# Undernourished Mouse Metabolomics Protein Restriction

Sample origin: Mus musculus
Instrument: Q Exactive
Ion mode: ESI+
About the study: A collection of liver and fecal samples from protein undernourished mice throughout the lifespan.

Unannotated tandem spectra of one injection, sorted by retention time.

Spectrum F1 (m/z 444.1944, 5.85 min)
m/z 56.0506|15  84.0458|52  88.0406|6  97.0122|24  117.0717|6  123.0284|4  130.0520|100  131.0879|4  137.0443|4  157.0342|4  187.1508|3  221.1396|17  281.1610|5

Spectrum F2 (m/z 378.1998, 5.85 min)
m/z 56.0506|5  74.0071|7  84.0458|21  88.0407|100  112.0409|3  120.0130|3  130.0520|77  162.0243|13

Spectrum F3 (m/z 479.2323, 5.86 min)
m/z 56.0505|7  69.0710|4  84.0457|43  88.0406|6  91.0555|4  97.0121|22  117.0718|4  130.0520|100  131.0874|5  221.1390|14  281.1615|15

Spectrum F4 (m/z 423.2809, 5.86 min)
m/z 55.0555|9  67.0554|14  79.0555|11  81.0711|23  88.0407|14  91.0557|11  93.0714|41  95.0871|40  105.0716|31  107.0872|28  109.1026|10  119.0876|19  121.1032|16  130.0519|8  131.0876|13  133.1033|15  135.1191|13  143.0879|7  145.1037|21  147.1192|14  157.1037|9  159.1193|15  341.2524|16  351.2371|11  369.2483|8  387.2596|9  405.2694|100  423.2826|12

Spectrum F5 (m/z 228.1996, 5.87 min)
m/z 55.0554|35  57.0710|6  67.0554|51  69.0710|21  79.0554|8  81.0711|46  83.0868|32  85.0660|7  91.0557|7  93.0714|12  95.0870|100  97.0663|7  97.1027|23  105.0715|7  107.0871|7  109.1030|45  111.0823|8  118.9695|5  119.0874|15  133.1032|15  137.0982|6  147.1187|8  151.1507|6  163.9677|7  175.1508|54  193.1619|24  211.1726|7  228.2000|12

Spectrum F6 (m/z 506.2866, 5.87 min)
m/z 55.0554|8  67.0555|7  79.0554|7  81.0709|15  83.0868|4  85.0660|5  91.0556|7  93.0716|9  95.0870|10  105.0718|15  107.0872|14  109.1031|8  119.0877|19  121.1033|6  131.0879|7  133.1031|7  145.1033|13  147.1190|7  157.1034|11  159.1196|16  185.1370|5  209.1364|6  213.1665|12  215.1813|4  227.1830|5  319.2456|5  355.2682|100  373.2785|74

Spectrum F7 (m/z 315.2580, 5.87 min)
m/z 55.0553|9  57.0710|7  67.0555|10  69.0709|32  79.0554|21  81.0710|37  92.0486|7  93.0713|28  95.0870|19  97.0665|16  97.1028|17  102.9160|6  121.1031|61  131.0874|8  139.1139|60  149.0981|14  173.9602|7  185.1202|20  203.1308|100  259.1938|28  311.1886|7

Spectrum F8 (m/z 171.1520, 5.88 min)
m/z 55.0554|22  72.0455|100  83.0868|31  86.0976|3  89.0723|90  89.9407|3  100.1136|6  171.1518|68

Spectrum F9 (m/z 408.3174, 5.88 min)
m/z 55.0553|4  59.9823|4  67.0553|8  79.0555|7  81.0712|16  93.0714|9  95.0870|16  105.0713|14  107.0870|13  119.0873|20  131.0872|6  133.1030|9  143.0877|8  145.1034|14  157.1044|7  159.1191|8  167.9574|5  171.1199|6  173.1353|8  185.1353|8  186.0324|5  199.1511|8  213.1668|10  241.1982|7  243.2517|5  288.8200|5  355.2686|100  373.2789|32

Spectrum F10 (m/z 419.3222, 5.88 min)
m/z 57.0710|46  59.9501|3  71.0867|100  85.1025|53  121.0300|5  127.1499|3  145.0177|3  149.0257|79

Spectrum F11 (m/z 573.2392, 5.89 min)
m/z 56.0506|12  79.0554|4  81.0713|4  84.0457|50  88.0407|4  89.9973|3  91.0557|4  93.0711|4  95.0874|3  107.0873|4  130.0520|100  213.1497|3  259.2729|3

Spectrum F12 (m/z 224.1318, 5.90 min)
m/z 53.0398|3  58.0663|15  60.0819|11  77.0396|5  79.0554|28  91.0556|25  93.0714|72  95.0505|6  97.9706|2  113.9659|8  119.0512|10  121.0667|21  141.9607|5  155.9771|5  159.9716|3  165.0571|38  200.9759|3  224.1315|100

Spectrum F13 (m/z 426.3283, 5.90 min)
m/z 55.0553|7  66.9753|6  70.0843|5  81.0712|10  87.9069|7  91.0555|12  93.0713|16  95.0870|8  105.0713|21  107.0870|17  109.1026|8  119.0875|16  121.1026|10  131.0874|12  131.9222|6  133.1029|8  145.1038|10  147.1193|15  157.1031|10  157.8424|6  159.1192|13  171.1187|10  173.1343|7  355.2689|100  373.2791|61

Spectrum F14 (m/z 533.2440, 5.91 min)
m/z 56.0506|9  67.0553|4  79.0554|4  81.0711|4  84.0457|46  88.0407|24  91.0558|7  93.0714|3  105.0715|5  107.0872|3  119.0873|5  130.0520|100  162.0250|6  533.2422|5

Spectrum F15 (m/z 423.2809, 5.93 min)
m/z 55.0553|11  67.0553|23  69.0710|8  79.0554|11  81.0711|26  85.0658|7  91.0556|14  93.0713|45  95.0869|39  105.0716|32  107.0871|33  109.1028|13  119.0873|19  121.1031|19  131.0874|15  133.1034|21  135.1192|19  143.0876|13  145.1034|25  147.1191|14  159.1192|15  161.1351|7  199.1508|8  341.2528|17  351.2375|17  369.2476|7  405.2695|100  423.2808|9

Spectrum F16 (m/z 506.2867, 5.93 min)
m/z 55.0553|5  67.0553|4  79.0557|5  81.0711|9  91.0557|6  93.0714|12  95.0869|16  105.0715|15  107.0869|14  109.1029|7  119.0874|13  121.1028|7  131.0876|6  133.1032|11  143.0873|5  145.1034|17  147.1189|8  157.1035|8  159.1192|10  161.1351|4  171.1187|6  173.1356|4  199.1511|6  213.1670|12  215.1829|4  337.2585|5  355.2681|100  373.2788|78

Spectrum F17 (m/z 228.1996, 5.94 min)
m/z 55.0553|36  57.0709|9  67.0553|52  69.0710|20  79.0555|7  81.0711|47  83.0868|30  93.0712|12  95.0869|100  97.0664|9  97.1026|15  105.0715|6  109.1029|54  111.0822|9  116.9535|12  117.9615|6  118.9692|15  119.0873|15  119.9770|16  133.1032|14  145.9563|15  147.1184|7  151.1506|8  163.9427|7  163.9676|15  175.1509|50  193.1620|24  228.1995|10

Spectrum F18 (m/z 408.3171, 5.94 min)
m/z 67.0552|6  69.0710|6  79.0554|8  81.0710|16  91.0553|12  93.0712|11  95.0871|15  105.0715|18  107.0871|16  109.1025|5  119.0873|16  121.1032|8  123.0825|5  131.0881|6  133.1034|9  145.1032|21  147.1188|5  157.1042|8  159.1193|12  161.1346|6  171.1194|7  199.1511|7  213.1665|11  227.2346|4  247.1724|5  279.8578|6  355.2681|100  373.2784|41

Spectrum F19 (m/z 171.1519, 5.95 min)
m/z 55.0554|23  72.0455|100  72.0821|4  83.0868|27  89.0723|81  100.1137|8  171.1518|78

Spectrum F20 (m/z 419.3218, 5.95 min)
m/z 57.0710|60  71.0867|100  85.1025|61  127.1505|6  148.0145|4  149.0258|91  170.8595|4  202.1024|4  302.1245|4

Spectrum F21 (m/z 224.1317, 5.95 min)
m/z 53.0396|2  58.0663|15  60.0820|10  77.0396|5  79.0554|25  91.0556|26  93.0713|77  95.0506|6  97.9700|3  103.0561|3  113.9653|10  119.0508|8  121.0667|20  141.9605|5  155.9771|6  159.9717|5  165.0571|40  177.9589|3  200.9756|7  224.1314|100

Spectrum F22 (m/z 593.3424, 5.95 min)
m/z 120.0827|5  124.0776|21  136.0780|4  138.0935|8  164.0734|4  180.1047|100  303.1747|38  468.2556|3

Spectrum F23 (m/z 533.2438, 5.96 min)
m/z 56.0506|8  67.0554|4  79.0553|6  81.0712|4  84.0457|42  88.0407|20  91.0555|8  93.0714|3  95.0869|3  105.0713|4  119.0873|7  130.0520|100  133.1033|3  162.0248|4  189.1669|3  533.2421|6

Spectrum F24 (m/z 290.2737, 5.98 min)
m/z 56.0506|12  57.0710|10  58.0663|7  60.0455|3  68.0505|1  71.0867|4  74.0612|10  86.0613|2  88.0771|34  118.0881|7  122.0830|5  242.2514|35  272.2626|2  290.2734|100

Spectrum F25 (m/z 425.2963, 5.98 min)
m/z 55.0553|15  67.0553|30  79.0554|21  81.0711|48  91.0557|18  93.0713|78  95.0870|100  105.0716|37  107.0871|45  109.1029|25  119.0874|27  121.1030|29  131.0876|15  133.1033|25  135.1190|24  145.1035|25  147.1190|21  157.1037|16  159.1195|24  161.1349|14  173.1351|13  213.1672|14  335.2422|27  343.2693|16  353.2525|85  371.2629|35  407.2839|22  425.2958|30

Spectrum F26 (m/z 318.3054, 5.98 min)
m/z 57.0710|5  58.0663|2  69.0707|1  70.0662|14  71.0867|3  88.0770|20  102.0929|15  113.0620|2  170.9578|2  253.1280|1  256.2671|39  300.2936|3  318.3051|100

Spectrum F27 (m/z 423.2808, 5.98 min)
m/z 67.0554|18  79.0554|13  81.0712|27  88.0406|6  91.0556|12  93.0715|46  95.0870|43  105.0715|19  107.0874|34  109.1030|13  119.0874|21  121.1037|12  130.0520|9  131.0874|10  133.1032|12  135.1185|11  143.0874|12  145.1033|28  147.1192|17  157.1039|12  159.1193|17  161.1350|8  163.1145|7  173.1363|7  259.9731|7  341.2519|16  405.2690|100  423.2824|7

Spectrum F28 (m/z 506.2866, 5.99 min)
m/z 67.0554|5  79.0554|7  81.0711|18  91.0556|7  93.0714|12  95.0871|12  105.0716|18  107.0875|16  109.1032|6  119.0874|17  121.1033|8  131.0875|8  133.1033|14  135.1192|6  145.1035|14  147.1195|6  157.1035|6  159.1194|14  161.1344|6  171.1196|6  173.1346|5  185.1355|6  199.1510|7  213.1668|10  227.1822|5  241.1991|5  355.2684|100  373.2794|79

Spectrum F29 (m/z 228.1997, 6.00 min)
m/z 55.0555|34  57.0709|13  67.0554|60  69.0711|25  79.0555|8  81.0711|62  83.0868|38  91.0559|8  93.0711|9  95.0870|100  97.1026|23  105.0716|11  109.1031|46  111.0826|8  116.9534|12  117.9615|14  118.9693|26  119.0871|18  119.9772|36  133.1034|10  145.9571|9  147.1184|11  151.1500|8  163.9436|10  163.9674|19  175.1512|52  193.1624|24  210.1600|11

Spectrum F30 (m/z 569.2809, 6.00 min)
m/z 67.0554|13  70.0297|8  74.0073|6  79.0553|19  81.0712|13  88.0407|100  91.0557|17  93.0714|10  105.0713|10  109.1030|7  111.8610|6  117.0717|7  119.0875|8  131.0875|15  145.1041|8  157.1038|7
